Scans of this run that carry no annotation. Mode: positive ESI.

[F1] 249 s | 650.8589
m/z | abundance
---: | ---:
70.0677 | 14
136.0765 | 7
155.0837 | 10
173.1308 | 23
183.1508 | 14
201.1259 | 39
213.0897 | 12
217.1359 | 8
230.1161 | 100
231.1201 | 12
245.1313 | 10
252.1378 | 11
300.1959 | 25
301.1989 | 7
337.2279 | 29
365.2232 | 17
399.2086 | 7
594.3293 | 14

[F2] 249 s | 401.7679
m/z | abundance
---: | ---:
70.0675 | 16
110.0727 | 31
115.9622 | 8
133.9711 | 7
138.0690 | 10
166.0630 | 33
223.1571 | 32
224.1631 | 8
229.1573 | 43
234.1266 | 26
251.1528 | 100
252.1539 | 13
261.1382 | 16
279.1501 | 9
364.2394 | 40
365.2396 | 9
376.2009 | 27
377.2047 | 7

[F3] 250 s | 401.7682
m/z | abundance
---: | ---:
70.0681 | 23
110.0731 | 45
133.9725 | 10
138.0681 | 11
166.0634 | 38
178.1356 | 9
223.1588 | 27
224.1590 | 9
229.1584 | 36
233.1442 | 9
234.1271 | 26
251.1530 | 100
252.1568 | 12
261.1390 | 15
279.1486 | 12
346.2276 | 8
364.2378 | 37
376.2020 | 22

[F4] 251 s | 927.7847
m/z | abundance
---: | ---:
159.0948 | 16
183.1527 | 36
188.0733 | 44
205.1001 | 34
211.1473 | 35
212.1053 | 19
212.1460 | 10
313.1417 | 8
318.1830 | 19
392.1978 | 9
415.2391 | 100
416.2412 | 28
417.2431 | 10
427.2614 | 9
605.2690 | 9
683.2827 | 10
827.3834 | 11
924.0295 | 11

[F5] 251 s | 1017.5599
m/z | abundance
---: | ---:
177.0576 | 7
231.1188 | 12
323.1715 | 13
404.1709 | 8
410.2135 | 6
415.2307 | 6
475.2394 | 7
516.7391 | 7
543.3223 | 7
622.3618 | 7
640.3739 | 100
641.3729 | 40
642.3772 | 6
787.4373 | 14
788.4540 | 7
886.4537 | 9
887.4670 | 7
1017.5544 | 47

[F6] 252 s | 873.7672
m/z | abundance
---: | ---:
70.0679 | 23
159.0940 | 22
183.1518 | 69
188.0733 | 96
189.0761 | 10
205.0999 | 67
211.1473 | 48
212.1060 | 26
318.1841 | 22
415.2393 | 100
416.2416 | 24
534.2275 | 18
605.2629 | 25
647.3132 | 9
690.3554 | 18
700.3411 | 9
718.3495 | 50
719.3510 | 19

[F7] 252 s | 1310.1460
m/z | abundance
---: | ---:
183.1517 | 4
211.1470 | 8
415.2391 | 33
416.2422 | 9
534.2265 | 5
546.2809 | 5
605.2650 | 15
606.2661 | 4
647.3149 | 3
690.3538 | 9
691.3552 | 3
700.3403 | 4
718.3488 | 25
719.3519 | 11
929.4486 | 4
1102.5278 | 4
1103.0308 | 3
1310.1456 | 100

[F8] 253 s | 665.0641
m/z | abundance
---: | ---:
70.0678 | 45
86.0993 | 18
120.0829 | 18
141.1045 | 34
159.0939 | 31
167.0844 | 28
169.0998 | 29
183.1519 | 57
184.1110 | 19
185.0937 | 21
188.0736 | 100
205.1006 | 37
207.1161 | 24
211.1466 | 22
212.1059 | 50
256.1327 | 21
534.2252 | 41
605.2635 | 46

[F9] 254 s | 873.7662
m/z | abundance
---: | ---:
70.0680 | 26
159.0942 | 25
183.1514 | 69
188.0729 | 95
189.0768 | 11
205.0997 | 66
211.1473 | 59
212.1055 | 24
318.1847 | 20
415.2387 | 100
416.2427 | 27
465.2255 | 12
534.2253 | 14
605.2631 | 28
606.2721 | 11
690.3511 | 17
718.3511 | 53
719.3506 | 20

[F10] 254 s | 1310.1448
m/z | abundance
---: | ---:
183.1503 | 5
211.1464 | 12
415.2392 | 47
416.2424 | 13
534.2255 | 7
546.2790 | 6
587.2499 | 4
605.2634 | 20
606.2688 | 6
647.3126 | 5
690.3561 | 11
691.3552 | 5
700.3418 | 4
718.3499 | 33
719.3518 | 14
929.4523 | 5
1103.0300 | 5
1310.1439 | 100

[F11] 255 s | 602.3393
m/z | abundance
---: | ---:
86.0989 | 30
101.0729 | 24
120.0828 | 100
121.0857 | 12
132.1041 | 11
191.1203 | 9
233.1673 | 14
245.1895 | 33
261.1627 | 9
272.1404 | 12
293.1671 | 23
307.1647 | 12
371.1954 | 36
371.6953 | 16
403.1806 | 40
406.7141 | 31
407.2151 | 15
585.3239 | 16

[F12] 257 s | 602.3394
m/z | abundance
---: | ---:
84.0466 | 9
86.0988 | 37
101.0728 | 21
120.0832 | 100
130.0525 | 10
147.0790 | 21
183.1532 | 10
233.1679 | 14
245.1897 | 29
272.1381 | 9
293.1660 | 20
307.1631 | 11
371.1936 | 29
371.6947 | 11
403.1808 | 35
406.7127 | 20
407.2136 | 11
585.3264 | 19

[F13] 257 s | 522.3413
m/z | abundance
---: | ---:
70.0675 | 11
86.0987 | 20
130.0519 | 76
147.0791 | 83
166.0642 | 22
183.1519 | 28
211.1468 | 54
223.1586 | 17
234.1266 | 23
251.1540 | 100
252.1558 | 12
260.1627 | 20
287.0582 | 25
364.2385 | 77
365.2409 | 19
376.1993 | 21
421.2829 | 14
461.2918 | 14

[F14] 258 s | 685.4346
m/z | abundance
---: | ---:
86.0986 | 48
120.0829 | 100
136.0789 | 30
182.0836 | 38
183.1527 | 26
211.1463 | 32
245.1312 | 31
295.1696 | 58
307.1670 | 26
371.1955 | 79
371.6970 | 33
406.7131 | 78
407.2155 | 39
441.3141 | 24
480.2487 | 38
480.7514 | 28
536.7896 | 23
613.3239 | 39

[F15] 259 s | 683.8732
m/z | abundance
---: | ---:
86.0986 | 55
101.0730 | 20
120.0829 | 100
136.0780 | 22
182.0837 | 37
199.1832 | 19
293.1662 | 19
295.1696 | 59
307.1636 | 18
371.1947 | 74
371.6964 | 31
403.1812 | 21
406.7139 | 79
407.2140 | 30
480.2493 | 31
480.7503 | 19
536.7924 | 15
613.3212 | 39

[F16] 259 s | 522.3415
m/z | abundance
---: | ---:
86.0987 | 23
110.0738 | 12
130.0521 | 60
147.0788 | 86
166.0642 | 20
183.1519 | 32
211.1469 | 41
223.1585 | 22
234.1265 | 20
251.1536 | 100
252.1569 | 15
260.1647 | 22
308.2013 | 12
324.2327 | 14
364.2392 | 72
365.2393 | 13
376.2032 | 26
421.2873 | 16

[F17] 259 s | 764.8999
m/z | abundance
---: | ---:
86.0986 | 59
101.0735 | 22
120.0823 | 100
136.0778 | 19
182.0841 | 26
199.1833 | 24
229.1590 | 21
261.1655 | 21
295.1697 | 72
296.1746 | 19
300.1964 | 25
326.2129 | 54
425.2064 | 28
443.2182 | 42
469.7300 | 20
478.7358 | 31
487.7421 | 38
488.2440 | 19

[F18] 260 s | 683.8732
m/z | abundance
---: | ---:
86.0990 | 62
101.0732 | 22
120.0831 | 100
136.0777 | 21
182.0836 | 36
199.1833 | 18
293.1681 | 18
295.1692 | 51
307.1639 | 15
371.1951 | 68
371.6972 | 29
403.1811 | 25
406.7140 | 65
407.2155 | 23
480.2498 | 24
480.7504 | 15
613.3213 | 44
614.3238 | 14

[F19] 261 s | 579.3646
m/z | abundance
---: | ---:
86.0996 | 16
110.0727 | 33
130.0519 | 49
147.0789 | 100
183.1515 | 24
211.1454 | 22
251.1514 | 12
260.1636 | 47
279.1512 | 11
295.1475 | 16
347.1873 | 25
365.1995 | 86
366.2025 | 24
392.2333 | 10
393.2437 | 13
478.2824 | 56
479.2888 | 12
575.3372 | 11

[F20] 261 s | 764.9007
m/z | abundance
---: | ---:
70.0684 | 8
86.0989 | 6
120.0824 | 9
136.0777 | 7
173.1300 | 20
201.1251 | 17
226.1204 | 8
229.1590 | 50
230.1593 | 7
245.1325 | 7
295.1693 | 8
300.1955 | 28
326.2120 | 100
327.2134 | 15
340.1650 | 12
341.1712 | 6
617.8248 | 6
729.8113 | 8

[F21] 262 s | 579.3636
m/z | abundance
---: | ---:
86.1005 | 21
110.0736 | 30
130.0514 | 60
147.0794 | 100
183.1509 | 22
211.1477 | 31
223.1588 | 11
251.1536 | 13
260.1640 | 21
324.2317 | 11
347.1845 | 15
348.1822 | 14
365.1980 | 72
366.2005 | 11
393.2452 | 14
450.2905 | 13
478.2853 | 48
479.2849 | 14

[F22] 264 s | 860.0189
m/z | abundance
---: | ---:
169.1362 | 74
197.1319 | 42
211.1463 | 30
230.1163 | 69
231.1742 | 42
240.1003 | 35
258.1121 | 100
310.2172 | 27
338.1396 | 27
437.2109 | 33
441.3143 | 40
567.3237 | 25
615.8827 | 29
730.9633 | 42
731.4677 | 41
850.5095 | 39
851.0164 | 32
860.0184 | 94

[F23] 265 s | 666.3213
m/z | abundance
---: | ---:
117.0719 | 34
129.0721 | 42
131.0877 | 54
139.0414 | 85
145.1038 | 48
157.0531 | 34
157.1036 | 80
159.1192 | 60
173.1350 | 51
183.1194 | 70
201.1301 | 54
225.1307 | 36
243.1414 | 100
245.1166 | 64
449.2022 | 36
467.2123 | 58
485.2247 | 67
503.2348 | 34

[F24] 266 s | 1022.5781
m/z | abundance
---: | ---:
231.1734 | 23
370.1479 | 36
400.1554 | 40
441.3147 | 50
499.1883 | 52
511.1909 | 29
529.2010 | 79
530.2057 | 21
980.0581 | 40
980.5574 | 38
981.0589 | 31
995.0621 | 92
995.5627 | 100
996.0635 | 65
996.5672 | 35
1013.0703 | 26
1013.5702 | 25
1022.5797 | 35

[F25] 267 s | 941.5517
m/z | abundance
---: | ---:
136.0782 | 39
169.1363 | 12
181.1002 | 25
197.1316 | 14
211.1472 | 13
231.1739 | 16
292.1335 | 75
293.1364 | 13
421.1780 | 60
422.1809 | 13
441.3133 | 26
617.3011 | 13
730.3883 | 19
730.9646 | 18
731.4673 | 14
825.9680 | 16
826.4684 | 14
941.5520 | 100

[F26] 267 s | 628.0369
m/z | abundance
---: | ---:
70.0680 | 18
86.0989 | 39
118.0890 | 12
136.0781 | 100
137.0814 | 10
169.1362 | 25
181.0999 | 56
182.1034 | 7
183.1524 | 14
197.1310 | 18
231.1736 | 40
258.1122 | 14
264.1390 | 7
275.1073 | 15
292.1335 | 70
293.1365 | 13
421.1787 | 29
422.1795 | 7

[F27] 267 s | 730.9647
m/z | abundance
---: | ---:
70.0678 | 20
86.0987 | 14
169.1364 | 100
170.1402 | 15
183.1529 | 14
197.1315 | 84
211.1475 | 15
231.1749 | 32
310.2191 | 16
441.3101 | 13
510.8083 | 20
511.3140 | 18
559.3417 | 24
559.8382 | 13
615.8819 | 25
616.3820 | 27
672.4264 | 22
730.9666 | 37

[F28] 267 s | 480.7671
m/z | abundance
---: | ---:
70.0676 | 12
86.0988 | 13
91.0562 | 9
119.0516 | 13
127.0890 | 6
136.0781 | 100
137.0810 | 11
147.0457 | 10
169.1370 | 12
181.1006 | 31
182.1028 | 5
213.0912 | 5
275.1060 | 8
292.1335 | 24
338.1427 | 7
421.1767 | 9
457.7386 | 14
458.2409 | 6

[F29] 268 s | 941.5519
m/z | abundance
---: | ---:
136.0781 | 53
169.1361 | 20
181.1000 | 36
197.1317 | 21
211.1473 | 19
231.1735 | 22
275.1066 | 18
292.1337 | 100
293.1365 | 18
421.1780 | 76
422.1810 | 17
441.3133 | 32
730.3881 | 21
730.9650 | 19
731.4670 | 19
825.9683 | 18
826.4692 | 16
941.5518 | 95

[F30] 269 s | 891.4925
m/z | abundance
---: | ---:
197.1319 | 18
227.1059 | 58
230.1168 | 39
296.2019 | 38
326.1766 | 39
331.1661 | 36
395.2717 | 26
455.2716 | 20
475.2294 | 84
476.2310 | 23
496.3216 | 17
583.3325 | 68
584.3361 | 27
626.3597 | 35
707.4194 | 38
708.4188 | 19
725.4300 | 100
726.4317 | 41

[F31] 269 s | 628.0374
m/z | abundance
---: | ---:
70.0690 | 24
86.0987 | 47
118.0891 | 15
136.0778 | 100
137.0814 | 11
169.1375 | 22
181.1001 | 60
183.1515 | 12
197.1303 | 19
211.1486 | 12
230.1176 | 9
231.1731 | 37
258.1122 | 14
275.1081 | 21
292.1337 | 72
293.1356 | 14
421.1783 | 33
422.1794 | 8

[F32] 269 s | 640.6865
m/z | abundance
---: | ---:
70.0687 | 4
84.0472 | 5
86.0994 | 15
119.0562 | 4
136.0782 | 100
137.0820 | 8
147.0468 | 6
169.1381 | 4
181.1005 | 21
182.1044 | 5
197.1330 | 7
200.1420 | 4
202.0877 | 4
230.1165 | 13
275.1058 | 6
292.1339 | 18
293.1355 | 4
358.2056 | 4

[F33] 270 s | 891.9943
m/z | abundance
---: | ---:
199.1117 | 24
227.1064 | 83
230.1164 | 55
249.1294 | 25
296.2013 | 44
326.1761 | 56
331.1674 | 38
395.2686 | 28
455.2729 | 29
475.2275 | 91
476.2318 | 26
583.3336 | 94
584.3317 | 32
626.3611 | 41
707.4200 | 44
708.4130 | 24
725.4291 | 100
726.4326 | 42

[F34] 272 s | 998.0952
m/z | abundance
---: | ---:
101.0739 | 27
136.0789 | 20
211.1475 | 16
231.1738 | 17
249.1624 | 39
258.1136 | 47
277.1584 | 22
292.1320 | 16
310.2181 | 14
324.2325 | 14
405.2212 | 62
406.2215 | 17
441.3128 | 37
534.2629 | 70
535.2656 | 18
843.4730 | 21
882.5121 | 18
998.0947 | 100

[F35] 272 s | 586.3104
m/z | abundance
---: | ---:
95.0516 | 9
105.0723 | 5
113.0255 | 7
117.0717 | 6
119.0879 | 5
129.0723 | 10
131.0873 | 7
139.0416 | 10
143.0881 | 9
145.1035 | 9
157.1036 | 8
158.1111 | 11
167.0884 | 6
209.1364 | 6
233.0848 | 14
251.0947 | 100
252.0984 | 16
423.2219 | 15

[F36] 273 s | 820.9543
m/z | abundance
---: | ---:
120.0831 | 17
147.0791 | 8
166.0637 | 8
183.1518 | 6
223.1593 | 10
234.1269 | 7
244.1331 | 49
245.1348 | 8
251.1541 | 52
252.1582 | 7
278.1555 | 5
296.1661 | 9
341.1874 | 100
342.1895 | 20
364.2393 | 42
365.2435 | 11
395.2354 | 7
526.2798 | 6

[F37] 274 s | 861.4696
m/z | abundance
---: | ---:
120.0840 | 9
129.1039 | 4
147.0801 | 8
234.1249 | 5
244.1336 | 34
245.1348 | 6
251.1545 | 6
278.1530 | 5
296.1647 | 5
323.1769 | 4
341.1879 | 100
342.1879 | 20
359.1749 | 9
377.1880 | 5
395.2358 | 5
442.2554 | 6
472.2633 | 6
526.2829 | 7

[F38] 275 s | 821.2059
m/z | abundance
---: | ---:
120.0833 | 16
147.0787 | 10
166.0643 | 8
183.1519 | 6
211.1467 | 7
223.1590 | 11
234.1279 | 9
244.1333 | 51
245.1351 | 8
251.1540 | 56
252.1555 | 8
278.1537 | 6
296.1664 | 9
341.1877 | 100
342.1904 | 18
364.2405 | 40
365.2430 | 7
395.2349 | 8

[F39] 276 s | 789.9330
m/z | abundance
---: | ---:
70.0671 | 7
110.0729 | 4
120.0813 | 6
136.0793 | 4
197.1351 | 3
200.1421 | 3
217.1364 | 11
227.1085 | 3
245.1168 | 100
246.1208 | 11
263.1433 | 9
298.1832 | 3
342.1842 | 4
392.1990 | 4
489.2422 | 10
545.8174 | 4
560.2820 | 4
594.3433 | 3

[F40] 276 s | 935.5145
m/z | abundance
---: | ---:
120.0847 | 9
147.0809 | 6
244.1361 | 33
245.1388 | 6
278.1583 | 5
296.1682 | 5
341.1916 | 100
342.1954 | 19
367.2437 | 3
395.2383 | 7
458.2021 | 4
488.2640 | 5
526.2817 | 5
708.3488 | 5
821.4359 | 6

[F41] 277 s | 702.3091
m/z | abundance
---: | ---:
131.0908 | 21
139.0429 | 34
145.1043 | 18
157.1056 | 50
159.1238 | 32
173.1387 | 22
183.1217 | 51
201.1338 | 100
243.0473 | 20
243.1418 | 31
251.1535 | 15
261.0597 | 19
267.0488 | 19
329.1894 | 18
467.1783 | 18
485.1866 | 28
503.1960 | 21
521.2087 | 36

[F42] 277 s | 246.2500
m/z | abundance
---: | ---:
70.0693 | 2
88.0795 | 11
102.0948 | 3
106.0897 | 7
107.0955 | 1
184.2113 | 1
202.2215 | 4
228.2379 | 19
229.2438 | 3
246.2503 | 100

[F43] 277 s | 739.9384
m/z | abundance
---: | ---:
159.0966 | 34
183.1530 | 26
188.0769 | 68
205.1026 | 62
211.1501 | 37
242.1544 | 23
292.1379 | 100
324.2400 | 20
329.1718 | 23
359.1794 | 25
390.2381 | 28
402.1885 | 32
420.2003 | 23
442.2558 | 28
472.2702 | 49
490.2814 | 20
534.3821 | 18
682.4077 | 33

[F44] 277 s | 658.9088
m/z | abundance
---: | ---:
86.0998 | 17
159.0967 | 28
183.1543 | 22
188.0757 | 67
205.1028 | 69
211.1493 | 40
242.1568 | 18
251.1566 | 100
292.1379 | 77
324.2376 | 22
336.2256 | 18
364.2446 | 87
365.2491 | 21
376.2090 | 24
402.1889 | 16
421.2922 | 19
574.3864 | 60
575.3922 | 20

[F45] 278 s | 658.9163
m/z | abundance
---: | ---:
86.1009 | 23
159.0983 | 26
183.1567 | 28
188.0782 | 81
205.1059 | 69
211.1526 | 47
242.1594 | 18
251.1601 | 100
292.1408 | 76
324.2414 | 21
336.2299 | 19
364.2488 | 98
365.2521 | 22
376.2142 | 25
402.1924 | 17
421.2994 | 20
574.3929 | 51
575.3967 | 19

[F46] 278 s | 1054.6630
m/z | abundance
---: | ---:
136.0817 | 22
199.1890 | 16
227.1846 | 36
231.1799 | 11
258.1176 | 15
292.1404 | 33
390.2538 | 16
421.1883 | 29
441.3246 | 31
518.3174 | 23
534.2766 | 16
619.3707 | 11
647.3654 | 64
648.3686 | 22
939.5784 | 14
956.5815 | 15
995.6219 | 11
1054.6647 | 100

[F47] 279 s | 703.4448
m/z | abundance
---: | ---:
70.0705 | 23
86.1014 | 100
118.0917 | 15
136.0815 | 86
169.1411 | 24
181.1049 | 21
183.1565 | 26
199.1884 | 76
211.1514 | 17
227.1855 | 70
231.1803 | 83
258.1184 | 29
292.1411 | 59
390.2565 | 17
421.1887 | 35
518.3209 | 17
647.3649 | 37
648.3664 | 16

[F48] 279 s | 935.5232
m/z | abundance
---: | ---:
120.0861 | 10
147.0824 | 5
244.1392 | 30
245.1408 | 6
278.1597 | 3
296.1732 | 5
341.1952 | 100
342.1986 | 18
367.2493 | 3
395.2438 | 6
488.2718 | 4
526.2904 | 4
708.3599 | 4
821.4452 | 5

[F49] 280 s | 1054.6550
m/z | abundance
---: | ---:
136.0803 | 35
199.1869 | 27
211.1500 | 15
227.1829 | 48
231.1784 | 13
258.1157 | 20
292.1385 | 50
390.2510 | 24
421.1844 | 43
422.1879 | 13
441.3202 | 41
518.3138 | 27
534.2706 | 19
647.3600 | 68
648.3636 | 25
939.5692 | 13
956.5760 | 16
1054.6554 | 100

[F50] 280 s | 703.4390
m/z | abundance
---: | ---:
70.0695 | 35
86.1002 | 100
118.0894 | 19
136.0799 | 85
169.1399 | 20
181.1022 | 26
183.1555 | 26
197.1356 | 19
199.1863 | 73
211.1487 | 17
227.1820 | 89
231.1775 | 80
258.1170 | 29
292.1386 | 59
390.2512 | 29
421.1852 | 34
518.3114 | 21
647.3571 | 38

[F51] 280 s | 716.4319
m/z | abundance
---: | ---:
86.1006 | 31
101.0755 | 25
110.0751 | 26
157.1067 | 27
188.0771 | 64
201.1333 | 32
205.1032 | 65
211.1509 | 30
242.1580 | 24
292.1383 | 81
347.1949 | 27
365.2053 | 100
366.2078 | 25
393.2498 | 37
478.2920 | 76
479.2964 | 28
688.4368 | 66
689.4366 | 23

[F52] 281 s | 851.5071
m/z | abundance
---: | ---:
70.0684 | 13
86.0991 | 25
169.1368 | 63
183.1526 | 28
197.1316 | 17
211.1484 | 35
231.1749 | 63
324.2341 | 19
338.1405 | 58
409.2153 | 58
410.2190 | 15
437.2104 | 100
438.2128 | 25
441.3148 | 41
550.2968 | 39
551.3000 | 12
607.3181 | 17
630.8519 | 12

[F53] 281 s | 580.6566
m/z | abundance
---: | ---:
70.0681 | 66
84.0468 | 26
86.0994 | 100
118.0877 | 36
167.0842 | 25
169.1370 | 86
195.0777 | 25
197.1318 | 19
213.0910 | 34
231.1749 | 43
241.0878 | 28
424.2207 | 53
433.8892 | 22
478.2451 | 20
499.2535 | 24
500.9642 | 19
507.2823 | 18
522.8010 | 20

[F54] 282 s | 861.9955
m/z | abundance
---: | ---:
70.0686 | 3
86.0991 | 4
169.1372 | 8
183.1535 | 4
211.1484 | 5
231.1741 | 11
324.2359 | 3
338.1408 | 8
341.1860 | 3
409.2159 | 9
437.2114 | 15
438.2151 | 3
441.3138 | 7
550.2982 | 5
607.3206 | 3
812.4619 | 3
812.9634 | 3
861.9985 | 100

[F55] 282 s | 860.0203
m/z | abundance
---: | ---:
86.0992 | 31
169.1367 | 82
183.1524 | 37
211.1481 | 29
231.1746 | 78
232.1802 | 21
324.2321 | 20
338.1421 | 68
341.1886 | 28
409.2157 | 75
437.2116 | 100
438.2119 | 26
441.3156 | 48
550.2961 | 43
607.3206 | 19
741.9598 | 21
812.4634 | 29
812.9629 | 29

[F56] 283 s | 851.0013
m/z | abundance
---: | ---:
70.0677 | 20
86.0986 | 32
169.1358 | 74
183.1516 | 30
197.1313 | 17
211.1473 | 40
231.1733 | 79
324.2331 | 17
338.1391 | 61
409.2133 | 60
410.2151 | 15
437.2089 | 100
438.2113 | 27
441.3126 | 42
442.3143 | 12
550.2945 | 36
607.3141 | 18
711.4025 | 12

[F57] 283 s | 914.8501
m/z | abundance
---: | ---:
150.0615 | 20
199.1116 | 25
227.1054 | 90
249.1303 | 31
326.1746 | 54
340.1660 | 45
342.1851 | 28
453.2520 | 60
455.2700 | 39
475.2270 | 100
476.2299 | 28
583.3314 | 98
584.3340 | 34
635.3597 | 25
638.3569 | 34
653.3702 | 90
654.3729 | 30
809.4290 | 20

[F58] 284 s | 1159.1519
m/z | abundance
---: | ---:
227.1054 | 33
249.1298 | 8
326.1755 | 29
342.1857 | 8
455.2710 | 7
475.2285 | 100
476.2325 | 26
477.2314 | 8
583.3309 | 32
584.3342 | 12
603.2902 | 9
638.3591 | 13
865.4876 | 9
908.4981 | 7
1032.6243 | 11
1057.5518 | 48
1058.5531 | 29
1059.5544 | 12

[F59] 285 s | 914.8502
m/z | abundance
---: | ---:
199.1105 | 33
226.1201 | 26
227.1048 | 90
249.1297 | 37
296.1992 | 21
326.1751 | 55
340.1655 | 62
342.1855 | 35
453.2516 | 56
455.2713 | 37
475.2281 | 100
476.2304 | 24
583.3311 | 93
584.3355 | 38
635.3580 | 20
638.3578 | 34
653.3707 | 81
654.3721 | 30

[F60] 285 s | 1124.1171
m/z | abundance
---: | ---:
227.1056 | 56
249.1291 | 20
296.1993 | 21
326.1758 | 48
342.1853 | 19
395.2716 | 16
455.2701 | 29
475.2271 | 100
476.2311 | 19
537.3088 | 14
583.3305 | 84
584.3323 | 32
638.3582 | 34
728.4023 | 14
908.4995 | 15
1032.6262 | 14
1057.5540 | 35
1058.5536 | 24

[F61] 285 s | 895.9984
m/z | abundance
---: | ---:
120.0827 | 31
159.1147 | 13
166.0630 | 14
187.1108 | 13
223.1586 | 15
226.1222 | 12
234.1259 | 17
251.1532 | 100
295.1449 | 18
323.1750 | 34
364.2386 | 96
365.2420 | 20
392.1971 | 47
395.2349 | 17
410.2090 | 31
491.2688 | 17
640.3738 | 56
641.3780 | 16

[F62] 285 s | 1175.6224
m/z | abundance
---: | ---:
101.0721 | 3
120.0828 | 3
203.1057 | 11
216.1021 | 6
231.1010 | 19
244.1317 | 18
303.1298 | 3
318.1354 | 6
341.1858 | 100
342.1880 | 18
343.1891 | 3
428.1830 | 4
446.1918 | 3
488.2550 | 7
533.2271 | 5
628.3008 | 4
646.3116 | 5
1175.6340 | 4

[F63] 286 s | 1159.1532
m/z | abundance
---: | ---:
227.1065 | 33
249.1307 | 9
326.1759 | 38
342.1860 | 11
455.2692 | 11
475.2282 | 100
476.2298 | 24
583.3333 | 34
584.3338 | 13
603.2844 | 10
638.3576 | 12
865.4858 | 10
908.4952 | 10
1032.6172 | 13
1033.6361 | 10
1057.5559 | 51
1058.5530 | 28
1059.5560 | 13

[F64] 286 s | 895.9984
m/z | abundance
---: | ---:
120.0827 | 29
166.0626 | 16
187.1104 | 13
212.1419 | 12
223.1581 | 15
234.1262 | 13
251.1532 | 100
252.1568 | 17
295.1432 | 16
323.1767 | 28
364.2384 | 78
365.2413 | 17
392.1970 | 49
395.2349 | 13
410.2083 | 21
491.2665 | 16
640.3734 | 47
641.3765 | 16

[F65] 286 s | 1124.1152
m/z | abundance
---: | ---:
197.1311 | 21
199.1098 | 17
227.1055 | 59
249.1303 | 20
296.1995 | 21
326.1740 | 47
342.1852 | 18
455.2701 | 30
475.2268 | 100
476.2293 | 32
537.3071 | 17
583.3289 | 87
584.3327 | 31
638.3560 | 30
639.3617 | 15
728.4044 | 18
1057.5498 | 38
1058.5544 | 23

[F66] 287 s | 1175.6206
m/z | abundance
---: | ---:
203.1052 | 12
216.1011 | 4
231.0996 | 16
244.1324 | 18
245.1339 | 5
303.1336 | 3
318.1315 | 4
341.1856 | 100
342.1886 | 17
395.2358 | 5
446.1931 | 5
488.2573 | 7
515.2136 | 4
526.2755 | 4
533.2274 | 6
646.3172 | 4
1175.6232 | 5

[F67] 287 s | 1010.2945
m/z | abundance
---: | ---:
120.0826 | 35
187.1096 | 19
212.1425 | 16
231.1726 | 14
295.1423 | 17
323.1740 | 46
341.1858 | 24
392.1970 | 72
395.2322 | 16
410.2074 | 40
491.2663 | 42
526.2719 | 21
543.3194 | 15
640.3730 | 100
641.3785 | 34
708.3384 | 14
821.4221 | 19
909.1597 | 14

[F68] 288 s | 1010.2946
m/z | abundance
---: | ---:
120.0822 | 31
187.1103 | 16
212.1435 | 15
226.1222 | 15
231.1731 | 18
295.1446 | 17
323.1737 | 47
341.1874 | 22
392.1964 | 74
393.2003 | 17
395.2331 | 27
410.2079 | 35
491.2690 | 39
526.2730 | 18
640.3737 | 100
641.3746 | 37
708.3383 | 17
821.4243 | 19

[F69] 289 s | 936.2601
m/z | abundance
---: | ---:
86.0984 | 14
101.0733 | 13
120.0815 | 29
136.0764 | 15
231.1729 | 16
234.1282 | 12
244.1333 | 26
245.1333 | 13
251.1540 | 16
278.1523 | 12
296.1630 | 12
323.1747 | 15
341.1852 | 100
342.1890 | 20
392.1975 | 21
410.2045 | 18
640.3718 | 18
641.3793 | 13

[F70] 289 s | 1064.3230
m/z | abundance
---: | ---:
120.0822 | 12
173.1306 | 13
197.1315 | 13
201.1258 | 14
244.1321 | 31
245.1248 | 12
263.1436 | 7
296.2006 | 12
340.1633 | 9
341.1849 | 100
342.1869 | 20
392.1988 | 18
475.2241 | 7
491.2673 | 7
583.3293 | 11
638.3583 | 10
640.3773 | 16
641.3732 | 8

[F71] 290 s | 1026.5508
m/z | abundance
---: | ---:
86.0983 | 10
136.0775 | 17
173.1311 | 36
201.1255 | 89
202.1294 | 9
217.1350 | 11
227.1057 | 11
245.1318 | 13
300.1947 | 100
301.1975 | 17
326.1754 | 9
340.1629 | 14
435.2624 | 7
453.2502 | 10
463.2601 | 26
475.2282 | 28
638.3580 | 8
1026.5575 | 8

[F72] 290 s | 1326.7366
m/z | abundance
---: | ---:
199.1111 | 8
227.1049 | 36
249.1294 | 9
326.1749 | 35
455.2711 | 15
475.2272 | 100
476.2309 | 24
477.2306 | 9
583.3296 | 57
584.3321 | 16
603.2883 | 12
638.3585 | 9
944.5171 | 8
945.0248 | 11
1032.6183 | 12
1057.5514 | 29
1058.5536 | 20
1059.5510 | 7

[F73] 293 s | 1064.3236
m/z | abundance
---: | ---:
70.0670 | 10
120.0819 | 12
173.1315 | 13
197.1310 | 13
201.1241 | 12
227.1075 | 14
244.1312 | 31
296.1995 | 10
326.1767 | 9
340.1647 | 11
341.1863 | 100
342.1899 | 26
392.1974 | 17
395.2692 | 9
491.2648 | 13
583.3302 | 13
640.3743 | 33
641.3802 | 14

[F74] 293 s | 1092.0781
m/z | abundance
---: | ---:
120.0818 | 6
187.1455 | 5
244.1317 | 24
245.1313 | 7
296.1620 | 4
323.1739 | 7
341.1856 | 100
342.1892 | 21
392.1972 | 6
395.2012 | 5
395.2336 | 5
410.2055 | 4
413.2088 | 7
488.2541 | 6
491.2639 | 4
526.2776 | 6
640.3730 | 11
641.3727 | 4

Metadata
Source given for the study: food metagenome
MS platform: maXis
Study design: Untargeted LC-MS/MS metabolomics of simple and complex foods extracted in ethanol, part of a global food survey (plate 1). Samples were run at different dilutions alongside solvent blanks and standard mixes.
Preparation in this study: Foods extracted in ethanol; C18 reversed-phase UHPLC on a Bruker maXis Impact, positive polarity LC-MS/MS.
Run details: extract: ethanol; dose: 10x dilution; method: C18 RP-UHPLC, positive mode, maXis Impact; material: food
Data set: FOOD Project - Plate 1
